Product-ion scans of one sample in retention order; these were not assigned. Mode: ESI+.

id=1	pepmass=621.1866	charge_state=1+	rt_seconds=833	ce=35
idx	mz	Rel. Int.
1	323.026	58
2	359.176	535
3	360.157	579
4	361.157	200
5	472.299	45
6	488.597	51
7	489.246	422
8	490.173	999
9	491.278	272
10	602.291	264
11	603.326	79

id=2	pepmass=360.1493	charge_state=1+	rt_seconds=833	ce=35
idx	mz	Rel. Int.
1	179.084	204
2	197.055	181
3	198.046	82
4	210.955	138
5	213.157	210
6	214.153	94
7	230.189	501
8	231.283	515
9	300.221	301
10	301.282	90
11	314.237	113
12	341.306	615
13	342.301	999
14	343.297	205

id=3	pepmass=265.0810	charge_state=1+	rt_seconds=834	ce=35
idx	mz	Rel. Int.
1	229.010	350
2	247.053	999

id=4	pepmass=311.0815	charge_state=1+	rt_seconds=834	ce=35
idx	mz	Rel. Int.
1	162.981	255
2	180.962	999
3	235.049	157
4	293.078	68

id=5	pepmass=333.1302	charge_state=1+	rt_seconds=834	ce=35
idx	mz	Rel. Int.
1	153.044	64
2	171.159	81
3	315.147	999

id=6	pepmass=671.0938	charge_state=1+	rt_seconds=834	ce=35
idx	mz	Rel. Int.
1	237.160	57
2	528.123	284
3	529.160	999
4	546.240	424
5	547.133	908

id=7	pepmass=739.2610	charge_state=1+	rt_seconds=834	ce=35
idx	mz	Rel. Int.
1	245.154	69
2	255.068	144
3	281.203	300
4	299.242	70
5	323.013	999
6	337.944	79
7	353.286	68
8	369.099	66
9	404.277	75
10	492.983	233
11	511.393	141
12	573.385	876
13	622.314	70
14	721.466	139

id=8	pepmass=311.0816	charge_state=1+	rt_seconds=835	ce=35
idx	mz	Rel. Int.
1	162.962	260
2	180.960	999
3	235.105	163
4	293.178	85

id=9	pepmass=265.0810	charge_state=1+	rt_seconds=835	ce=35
idx	mz	Rel. Int.
1	229.004	421
2	247.013	999

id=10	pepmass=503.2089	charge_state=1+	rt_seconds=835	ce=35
idx	mz	Rel. Int.
1	205.111	158
2	208.858	115
3	239.242	218
4	299.180	303
5	310.990	999
6	320.790	919
7	327.397	99
8	338.797	659
9	340.906	255
10	355.052	162
11	369.400	138
12	385.049	137
13	457.357	420
14	485.293	547

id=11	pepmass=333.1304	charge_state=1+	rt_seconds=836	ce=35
idx	mz	Rel. Int.
1	153.024	73
2	171.016	80
3	315.179	999

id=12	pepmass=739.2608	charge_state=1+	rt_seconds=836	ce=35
idx	mz	Rel. Int.
1	255.175	311
2	262.153	242
3	281.209	594
4	298.933	135
5	322.387	314
6	439.312	128
7	493.406	73
8	536.433	322
9	573.428	663
10	577.268	168
11	607.237	217
12	622.375	269
13	649.093	333
14	721.275	999

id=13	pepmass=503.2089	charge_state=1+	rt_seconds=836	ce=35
idx	mz	Rel. Int.
1	204.962	380
2	223.063	377
3	239.219	154
4	281.036	150
5	302.775	392
6	310.208	467
7	311.179	752
8	320.940	999
9	338.378	138
10	338.993	476
11	340.993	300
12	439.298	137
13	457.200	652
14	485.230	869

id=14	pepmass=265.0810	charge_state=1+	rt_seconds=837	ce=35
idx	mz	Rel. Int.
1	229.000	409
2	247.030	999

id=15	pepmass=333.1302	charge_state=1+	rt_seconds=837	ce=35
idx	mz	Rel. Int.
1	153.062	65
2	171.092	88
3	315.196	999

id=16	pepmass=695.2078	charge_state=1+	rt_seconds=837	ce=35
idx	mz	Rel. Int.
1	333.227	409
2	335.200	873
3	347.152	576
4	385.182	436
5	387.318	359
6	493.414	728
7	507.422	579
8	519.053	941
9	525.527	399
10	555.613	573
11	595.893	369
12	607.246	554
13	676.568	999
14	677.524	566

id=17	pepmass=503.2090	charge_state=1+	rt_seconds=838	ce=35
idx	mz	Rel. Int.
1	144.837	141
2	205.188	128
3	222.899	102
4	279.204	106
5	289.172	106
6	299.368	210
7	311.101	999
8	320.888	909
9	338.953	451
10	340.982	107
11	369.148	69
12	457.100	233
13	484.493	167
14	485.381	125

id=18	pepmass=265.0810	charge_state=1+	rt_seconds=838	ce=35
idx	mz	Rel. Int.
1	219.092	49
2	229.006	441
3	247.019	999

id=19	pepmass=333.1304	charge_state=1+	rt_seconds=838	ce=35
idx	mz	Rel. Int.
1	153.047	62
2	171.069	98
3	315.209	999

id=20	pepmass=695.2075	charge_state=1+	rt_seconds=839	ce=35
idx	mz	Rel. Int.
1	291.116	165
2	311.138	463
3	335.173	290
4	336.398	321
5	377.191	186
6	378.245	447
7	493.475	213
8	519.158	334
9	538.279	204
10	561.389	255
11	563.283	413
12	615.269	212
13	658.547	196
14	677.332	999

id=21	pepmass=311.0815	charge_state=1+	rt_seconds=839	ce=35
idx	mz	Rel. Int.
1	162.946	260
2	180.962	999
3	235.070	153
4	293.204	81

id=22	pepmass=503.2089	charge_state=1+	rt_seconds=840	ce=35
idx	mz	Rel. Int.
1	162.919	214
2	239.186	199
3	299.211	477
4	311.164	637
5	320.894	999
6	335.074	223
7	339.060	269
8	341.073	702
9	373.208	382
10	387.421	296
11	414.991	281
12	457.209	442
13	480.356	238
14	485.095	316

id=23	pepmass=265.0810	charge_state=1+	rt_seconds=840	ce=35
idx	mz	Rel. Int.
1	219.172	40
2	228.986	426
3	247.019	999

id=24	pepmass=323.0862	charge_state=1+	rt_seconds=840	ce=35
idx	mz	Rel. Int.
1	277.040	64
2	287.006	276
3	305.060	999

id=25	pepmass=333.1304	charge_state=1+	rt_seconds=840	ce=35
idx	mz	Rel. Int.
1	153.059	67
2	171.102	93
3	315.180	999

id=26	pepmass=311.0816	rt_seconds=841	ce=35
idx	mz	Rel. Int.
1	162.946	266
2	180.972	999
3	235.023	181
4	293.070	79

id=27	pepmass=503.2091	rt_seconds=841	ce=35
idx	mz	Rel. Int.
1	205.100	208
2	281.160	137
3	299.088	206
4	302.347	131
5	309.939	532
6	310.737	999
7	320.904	505
8	323.130	196
9	338.782	364
10	341.185	333
11	369.220	143
12	373.294	192
13	415.208	97
14	485.419	250

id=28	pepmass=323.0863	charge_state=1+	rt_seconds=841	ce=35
idx	mz	Rel. Int.
1	119.081	51
2	261.100	47
3	276.996	64
4	287.036	277
5	305.069	999

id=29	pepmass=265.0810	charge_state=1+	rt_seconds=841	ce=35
idx	mz	Rel. Int.
1	228.969	401
2	247.025	999

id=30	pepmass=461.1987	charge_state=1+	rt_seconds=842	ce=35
idx	mz	Rel. Int.
1	144.918	142
2	162.802	116
3	247.173	316
4	258.849	129
5	280.914	778
6	289.191	248
7	298.851	999
8	325.051	428
9	370.035	188
10	381.093	108
11	425.090	153
12	442.198	90
13	443.193	306
14	451.926	94

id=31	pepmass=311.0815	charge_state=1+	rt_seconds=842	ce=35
idx	mz	Rel. Int.
1	162.923	252
2	180.980	999
3	235.101	154
4	293.232	67

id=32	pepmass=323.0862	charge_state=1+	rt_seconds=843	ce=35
idx	mz	Rel. Int.
1	119.005	97
2	260.954	61
3	276.979	62
4	287.024	285
5	305.041	999

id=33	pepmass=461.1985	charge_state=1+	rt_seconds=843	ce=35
idx	mz	Rel. Int.
1	145.058	177
2	247.165	209
3	248.987	87
4	281.091	999
5	289.099	332
6	299.136	985
7	306.713	149
8	324.396	110
9	325.008	348
10	327.004	82
11	370.226	139
12	424.807	149
13	442.404	125
14	443.320	388

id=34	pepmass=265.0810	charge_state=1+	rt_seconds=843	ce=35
idx	mz	Rel. Int.
1	228.986	391
2	247.028	999

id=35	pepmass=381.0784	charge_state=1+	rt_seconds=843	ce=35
idx	mz	Rel. Int.
1	130.976	81
2	200.936	430
3	207.157	58
4	219.104	511
5	229.015	54
6	250.072	54
7	251.115	72
8	264.979	100
9	291.103	61
10	293.157	100
11	344.981	196
12	362.067	109
13	363.055	999
14	371.242	59

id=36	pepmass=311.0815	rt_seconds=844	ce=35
idx	mz	Rel. Int.
1	162.995	259
2	181.006	999
3	235.045	167
4	293.082	79

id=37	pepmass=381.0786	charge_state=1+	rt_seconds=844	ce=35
idx	mz	Rel. Int.
1	179.051	114
2	201.047	999
3	207.131	108
4	219.089	927
5	233.270	78
6	249.087	71
7	251.120	72
8	265.146	193
9	291.069	167
10	293.102	174
11	303.320	72
12	319.134	219
13	345.110	317
14	363.284	666

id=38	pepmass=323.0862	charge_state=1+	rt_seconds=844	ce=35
idx	mz	Rel. Int.
1	119.049	150
2	261.059	83
3	277.118	76
4	287.012	274
5	305.040	999

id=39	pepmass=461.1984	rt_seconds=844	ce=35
idx	mz	Rel. Int.
1	144.915	147
2	247.092	163
3	258.784	94
4	280.276	153
5	281.063	859
6	288.968	342
7	298.341	203
8	299.003	999
9	306.794	160
10	324.827	631
11	363.181	115
12	407.040	94
13	424.915	127
14	443.264	292

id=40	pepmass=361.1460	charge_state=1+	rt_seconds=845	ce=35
idx	mz	Rel. Int.
1	169.031	162
2	180.975	80
3	186.942	520
4	199.060	329
5	231.197	380
6	268.987	124
7	288.906	203
8	301.225	141
9	306.954	99
10	315.123	90
11	324.238	205
12	324.905	725
13	342.250	170
14	343.066	999

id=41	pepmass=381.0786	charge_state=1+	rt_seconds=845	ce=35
idx	mz	Rel. Int.
1	178.909	104
2	201.022	819
3	219.053	999
4	247.123	76
5	248.959	88
6	250.257	80
7	265.233	64
8	279.052	68
9	319.094	111
10	344.379	96
11	345.303	227
12	349.128	122
13	362.100	89
14	363.189	882

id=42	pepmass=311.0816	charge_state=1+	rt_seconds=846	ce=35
idx	mz	Rel. Int.
1	163.053	248
2	180.966	999
3	235.122	184
4	293.138	80
5	301.743	41

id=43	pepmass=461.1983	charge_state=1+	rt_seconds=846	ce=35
idx	mz	Rel. Int.
1	145.050	137
2	163.079	163
3	247.172	132
4	280.316	172
5	281.141	576
6	288.984	309
7	298.117	105
8	298.904	999
9	306.986	165
10	324.931	559
11	369.074	96
12	370.195	172
13	424.848	98
14	443.062	599

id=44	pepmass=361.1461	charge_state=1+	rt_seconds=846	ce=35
idx	mz	Rel. Int.
1	169.055	90
2	187.004	333
3	199.132	273
4	231.232	292
5	269.002	129
6	276.781	66
7	288.942	139
8	301.248	94
9	307.090	77
10	324.350	253
11	324.959	777
12	326.081	66
13	342.128	64
14	342.974	999

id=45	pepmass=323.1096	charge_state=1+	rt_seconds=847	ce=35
idx	mz	Rel. Int.
1	118.966	256
2	233.014	43
3	261.043	112
4	277.008	80
5	286.971	274
6	305.066	999

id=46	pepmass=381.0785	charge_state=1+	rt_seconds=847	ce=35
idx	mz	Rel. Int.
1	200.954	923
2	215.227	57
3	219.020	999
4	233.003	65
5	248.268	76
6	251.176	88
7	264.985	95
8	273.273	83
9	291.188	155
10	293.157	124
11	319.037	91
12	321.087	77
13	345.160	319
14	363.003	755

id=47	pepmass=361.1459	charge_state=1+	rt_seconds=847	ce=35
idx	mz	Rel. Int.
1	168.914	112
2	187.046	360
3	199.150	270
4	231.119	343
5	269.071	183
6	288.990	153
7	301.152	94
8	306.805	116
9	315.293	71
10	324.069	98
11	324.826	905
12	325.999	83
13	342.055	113
14	342.953	999

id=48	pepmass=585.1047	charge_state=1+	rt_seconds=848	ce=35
idx	mz	Rel. Int.
1	283.277	144
2	381.132	700
3	405.344	292
4	409.148	178
5	423.224	456
6	438.950	394
7	451.078	331
8	452.356	162
9	455.318	390
10	480.323	199
11	493.175	443
12	505.437	208
13	523.315	281
14	567.199	999

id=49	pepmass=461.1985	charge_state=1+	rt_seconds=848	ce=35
idx	mz	Rel. Int.
1	162.964	267
2	247.003	258
3	281.059	999
4	288.993	554
5	299.202	799
6	306.895	261
7	324.745	743
8	368.982	246
9	370.154	166
10	415.207	210
11	424.819	158
12	425.436	188
13	442.437	338
14	443.294	850

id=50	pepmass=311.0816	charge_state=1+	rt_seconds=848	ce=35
idx	mz	Rel. Int.
1	163.054	250
2	180.976	999
3	235.067	161
4	293.115	87

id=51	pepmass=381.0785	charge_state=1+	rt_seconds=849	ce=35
idx	mz	Rel. Int.
1	200.976	999
2	207.113	49
3	219.065	844
4	233.252	75
5	265.183	48
6	290.929	53
7	293.162	72
8	314.220	130
9	319.223	219
10	335.031	50
11	345.126	192
12	362.198	41
13	363.253	680

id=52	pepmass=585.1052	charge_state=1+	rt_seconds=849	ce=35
idx	mz	Rel. Int.
1	331.028	271
2	332.944	322
3	362.926	236
4	381.156	999
5	405.121	453
6	409.162	220
7	423.072	532
8	439.085	291
9	493.140	608
10	505.150	224
11	523.069	479
12	549.229	338
13	566.671	357
14	567.329	771

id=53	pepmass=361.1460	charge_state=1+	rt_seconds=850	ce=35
idx	mz	Rel. Int.
1	144.928	49
2	168.996	86
3	181.079	60
4	187.058	239
5	199.077	250
6	231.257	201
7	269.060	261
8	289.019	185
9	301.220	54
10	306.861	159
11	324.149	106
12	324.889	999
13	326.037	82
14	343.059	942

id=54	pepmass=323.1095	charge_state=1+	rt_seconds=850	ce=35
idx	mz	Rel. Int.
1	119.016	378
2	193.009	42
3	207.042	58
4	233.038	70
5	260.973	150
6	276.985	107
7	287.027	297
8	305.072	999

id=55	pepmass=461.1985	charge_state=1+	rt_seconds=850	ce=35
idx	mz	Rel. Int.
1	145.075	143
2	247.087	187
3	281.061	666
4	288.905	244
5	298.353	105
6	299.088	921
7	307.121	255
8	324.720	316
9	325.344	130
10	363.103	104
11	368.947	304
12	370.195	233
13	417.214	170
14	443.031	999

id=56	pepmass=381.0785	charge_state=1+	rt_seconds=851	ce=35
idx	mz	Rel. Int.
1	200.989	999
2	207.213	130
3	219.088	964
4	233.158	86
5	249.091	66
6	261.015	52
7	265.063	46
8	291.060	83
9	293.149	93
10	319.254	144
11	337.094	66
12	345.227	114
13	362.305	223
14	363.104	777

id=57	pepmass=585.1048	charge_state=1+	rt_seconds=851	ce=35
idx	mz	Rel. Int.
1	303.121	146
2	363.139	200
3	381.089	999
4	405.225	198
5	409.261	144
6	419.346	142
7	423.098	376
8	439.122	131
9	451.176	131
10	453.463	212
11	455.058	335
12	493.248	353
13	523.096	101
14	566.866	844

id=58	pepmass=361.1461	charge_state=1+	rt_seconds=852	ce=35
idx	mz	Rel. Int.
1	127.002	43
2	162.905	48
3	180.985	52
4	187.011	78
5	199.005	123
6	231.234	84
7	258.767	51
8	269.060	165
9	288.898	161
10	306.825	136
11	324.824	999
12	325.875	84
13	341.912	50
14	342.908	745

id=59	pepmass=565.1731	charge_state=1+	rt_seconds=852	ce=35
idx	mz	Rel. Int.
1	312.934	80
2	354.885	41
3	360.034	56
4	361.187	111
5	365.182	119
6	385.208	904
7	389.336	57
8	403.198	999
9	431.063	115
10	435.186	214
11	467.000	65
12	546.698	53
13	547.321	134

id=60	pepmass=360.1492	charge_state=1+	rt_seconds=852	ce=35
idx	mz	Rel. Int.
1	127.109	61
2	163.055	44
3	180.013	66
4	198.034	143
5	258.966	75
6	288.328	55
7	289.116	149
8	306.756	153
9	314.181	91
10	324.179	273
11	324.921	999
12	341.405	89
13	342.348	365
14	342.966	699

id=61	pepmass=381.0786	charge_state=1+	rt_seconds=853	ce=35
idx	mz	Rel. Int.
1	201.072	999
2	207.115	94
3	219.085	791
4	247.046	70
5	265.085	85
6	275.004	85
7	290.226	69
8	293.269	68
9	303.897	103
10	319.160	114
11	337.220	124
12	345.219	130
13	348.899	80
14	363.075	699

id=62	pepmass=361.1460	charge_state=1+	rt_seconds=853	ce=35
idx	mz	Rel. Int.
1	127.014	63
2	181.100	60
3	186.938	108
4	199.085	161
5	231.184	106
6	269.026	194
7	276.781	74
8	288.940	235
9	306.765	148
10	324.340	256
11	324.984	999
12	325.915	94
13	341.977	94
14	342.923	970

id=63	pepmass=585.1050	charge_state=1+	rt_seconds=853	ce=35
idx	mz	Rel. Int.
1	261.199	230
2	303.119	301
3	333.067	188
4	381.212	819
5	385.005	106
6	409.244	337
7	423.262	609
8	439.261	114
9	453.507	196
10	454.134	242
11	455.077	337
12	493.322	315
13	549.082	238
14	567.127	999

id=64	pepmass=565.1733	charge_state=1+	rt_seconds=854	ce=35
idx	mz	Rel. Int.
1	312.961	50
2	343.185	78
3	361.016	72
4	365.224	89
5	385.163	999
6	403.162	819
7	419.407	46
8	431.280	57
9	547.368	49

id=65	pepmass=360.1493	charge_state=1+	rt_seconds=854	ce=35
idx	mz	Rel. Int.
1	126.963	56
2	162.992	59
3	179.947	55
4	198.154	43
5	276.720	85
6	288.974	205
7	307.068	91
8	314.112	57
9	324.834	999
10	341.371	119
11	342.359	283
12	343.053	461

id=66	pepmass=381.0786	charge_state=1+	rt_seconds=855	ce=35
idx	mz	Rel. Int.
1	201.044	937
2	207.099	73
3	208.170	49
4	209.075	69
5	218.969	999
6	289.242	96
7	293.088	64
8	313.998	68
9	319.183	145
10	336.252	59
11	337.306	44
12	345.091	60
13	362.175	65
14	363.237	425

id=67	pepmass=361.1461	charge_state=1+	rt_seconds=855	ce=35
idx	mz	Rel. Int.
1	127.027	46
2	144.979	52
3	181.014	49
4	186.998	58
5	199.152	105
6	231.068	62
7	269.012	153
8	289.126	135
9	306.911	116
10	324.045	143
11	324.876	999
12	325.973	75
13	342.101	129
14	342.950	794

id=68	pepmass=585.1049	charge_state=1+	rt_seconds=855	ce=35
idx	mz	Rel. Int.
1	302.874	270
2	379.017	103
3	381.188	999
4	405.005	399
5	409.238	99
6	423.166	504
7	453.721	240
8	455.180	506
9	471.344	90
10	493.193	412
11	505.156	128
12	523.159	93
13	549.157	114
14	567.213	516

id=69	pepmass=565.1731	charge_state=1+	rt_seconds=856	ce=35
idx	mz	Rel. Int.
1	283.051	93
2	312.881	52
3	343.028	119
4	361.148	85
5	365.106	51
6	385.158	941
7	403.202	999
8	547.203	92

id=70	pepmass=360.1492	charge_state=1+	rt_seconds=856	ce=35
idx	mz	Rel. Int.
1	126.960	57
2	144.952	49
3	162.926	68
4	180.084	97
5	198.037	78
6	276.811	66
7	288.879	273
8	306.790	115
9	314.220	57
10	324.154	159
11	324.985	999
12	341.401	150
13	342.378	290
14	342.993	561

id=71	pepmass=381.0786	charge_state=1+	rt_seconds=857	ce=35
idx	mz	Rel. Int.
1	201.024	919
2	219.078	999
3	226.973	52
4	251.178	79
5	261.309	45
6	278.880	48
7	289.199	41
8	291.213	48
9	319.167	163
10	335.150	91
11	345.093	58
12	362.030	82
13	363.106	505

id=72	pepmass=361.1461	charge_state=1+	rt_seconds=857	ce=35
idx	mz	Rel. Int.
1	163.007	50
2	181.026	50
3	199.186	109
4	231.201	45
5	269.156	111
6	276.789	46
7	288.935	183
8	306.978	95
9	324.204	85
10	324.859	999
11	326.005	81
12	342.175	128
13	342.951	733
14	344.037	53

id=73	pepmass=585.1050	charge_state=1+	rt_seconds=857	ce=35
idx	mz	Rel. Int.
1	261.008	181
2	363.121	139
3	381.254	942
4	405.064	246
5	423.145	999
6	438.189	116
7	453.978	193
8	455.088	629
9	479.219	272
10	487.341	140
11	493.334	543
12	523.070	146
13	549.322	214
14	567.051	367

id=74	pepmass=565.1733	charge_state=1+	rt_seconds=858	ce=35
idx	mz	Rel. Int.
1	282.984	84
2	313.116	78
3	342.969	107
4	365.045	64
5	385.183	999
6	403.107	900
7	547.130	87

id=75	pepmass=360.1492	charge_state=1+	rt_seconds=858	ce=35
idx	mz	Rel. Int.
1	127.095	56
2	162.941	52
3	180.145	65
4	198.033	112
5	258.918	59
6	276.700	82
7	289.035	206
8	307.037	135
9	314.161	103
10	324.382	445
11	325.001	999
12	341.344	170
13	342.280	180
14	342.955	759

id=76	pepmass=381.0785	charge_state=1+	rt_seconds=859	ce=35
idx	mz	Rel. Int.
1	201.095	999
2	207.184	48
3	219.080	907
4	233.178	53
5	291.023	88
6	293.090	61
7	336.305	56
8	340.031	83
9	345.354	107
10	350.305	41
11	363.073	324

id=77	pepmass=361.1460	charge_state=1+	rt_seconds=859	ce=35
idx	mz	Rel. Int.
1	127.081	62
2	162.881	64
3	181.024	47
4	199.110	60
5	258.971	45
6	269.095	90
7	276.847	81
8	289.112	184
9	306.919	130
10	324.333	273
11	324.948	999
12	326.023	69
13	342.050	133
14	342.934	758

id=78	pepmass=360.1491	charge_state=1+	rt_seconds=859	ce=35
idx	mz	Rel. Int.
1	127.001	57
2	144.946	48
3	162.841	60
4	180.053	53
5	198.018	77
6	258.835	78
7	289.068	199
8	306.900	192
9	314.126	73
10	324.294	199
11	324.902	999
12	342.321	142
13	342.974	757

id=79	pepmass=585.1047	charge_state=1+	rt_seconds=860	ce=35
idx	mz	Rel. Int.
1	297.122	227
2	332.966	317
3	381.258	999
4	385.236	299
5	405.296	260
6	423.237	379
7	453.991	411
8	454.966	619
9	480.464	248
10	523.140	447
11	540.672	250
12	549.287	215
13	566.551	218
14	567.226	635

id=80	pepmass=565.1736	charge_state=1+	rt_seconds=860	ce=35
idx	mz	Rel. Int.
1	283.027	87
2	312.878	86
3	343.028	87
4	365.093	42
5	385.103	999
6	403.131	807

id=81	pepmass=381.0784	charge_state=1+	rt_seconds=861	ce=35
idx	mz	Rel. Int.
1	193.025	41
2	201.062	860
3	207.160	133
4	219.108	999
5	265.220	45
6	288.974	64
7	291.109	62
8	305.140	72
9	319.057	178
10	337.011	147
11	339.224	45
12	345.030	43
13	353.082	40
14	363.212	550

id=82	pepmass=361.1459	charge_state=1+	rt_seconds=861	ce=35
idx	mz	Rel. Int.
1	126.959	60
2	181.014	56
3	199.141	59
4	258.802	60
5	269.037	65
6	276.914	69
7	288.905	178
8	306.983	104
9	324.236	221
10	324.937	999
11	325.936	69
12	342.245	177
13	342.903	788
14	343.766	61

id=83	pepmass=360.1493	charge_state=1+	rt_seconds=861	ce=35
idx	mz	Rel. Int.
1	127.022	52
2	163.004	47
3	180.003	61
4	198.119	65
5	258.778	49
6	276.722	111
7	288.898	210
8	306.932	120
9	314.172	99
10	324.266	237
11	324.902	999
12	341.415	115
13	342.312	229
14	342.946	700

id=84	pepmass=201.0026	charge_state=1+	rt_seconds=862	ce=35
idx	mz	Rel. Int.
1	182.957	999

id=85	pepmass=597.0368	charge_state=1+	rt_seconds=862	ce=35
idx	mz	Rel. Int.
1	375.067	67
2	417.097	999
3	434.172	109
4	435.084	826

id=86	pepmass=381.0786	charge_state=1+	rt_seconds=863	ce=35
idx	mz	Rel. Int.
1	201.027	999
2	207.089	96
3	219.007	934
4	250.313	46
5	250.950	71
6	293.198	55
7	296.940	50
8	319.294	76
9	335.310	64
10	336.004	59
11	337.051	78
12	342.719	71
13	345.164	89
14	363.003	898

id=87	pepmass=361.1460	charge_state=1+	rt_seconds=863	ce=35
idx	mz	Rel. Int.
1	145.041	60
2	162.886	52
3	199.061	57
4	258.963	62
5	269.094	64
6	288.899	174
7	306.929	94
8	324.005	82
9	324.887	999
10	326.026	78
11	342.280	213
12	342.963	646
13	344.027	62

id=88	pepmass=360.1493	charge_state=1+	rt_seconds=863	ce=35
idx	mz	Rel. Int.
1	127.049	55
2	144.936	47
3	162.880	64
4	180.062	59
5	198.081	77
6	258.929	41
7	289.061	231
8	307.009	123
9	314.042	40
10	324.219	160
11	324.966	999
12	341.413	121
13	342.383	206
14	343.035	610

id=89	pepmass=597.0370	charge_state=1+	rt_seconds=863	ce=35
idx	mz	Rel. Int.
1	375.105	64
2	396.884	47
3	417.046	999
4	433.974	89
5	435.040	899

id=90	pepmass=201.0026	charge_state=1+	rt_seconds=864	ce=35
idx	mz	Rel. Int.
1	182.971	999

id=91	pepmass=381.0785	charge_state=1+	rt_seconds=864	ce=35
idx	mz	Rel. Int.
1	189.139	51
2	201.033	807
3	207.177	42
4	219.103	761
5	269.889	78
6	275.159	87
7	291.108	134
8	304.959	65
9	319.068	72
10	321.154	47
11	337.177	100
12	339.262	43
13	345.045	90
14	362.991	999

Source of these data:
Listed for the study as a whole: Petroselinum crispum, blank sample
Instrument: LTQ-FT (Thermo Fisher Scientific)
Sample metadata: tissue: root; organism: Petroselinum crispum; cultivar: Paramount; treatment: cultivation shelf grown, 15N labeled
Project: LC-MS analysis of parsley
Repository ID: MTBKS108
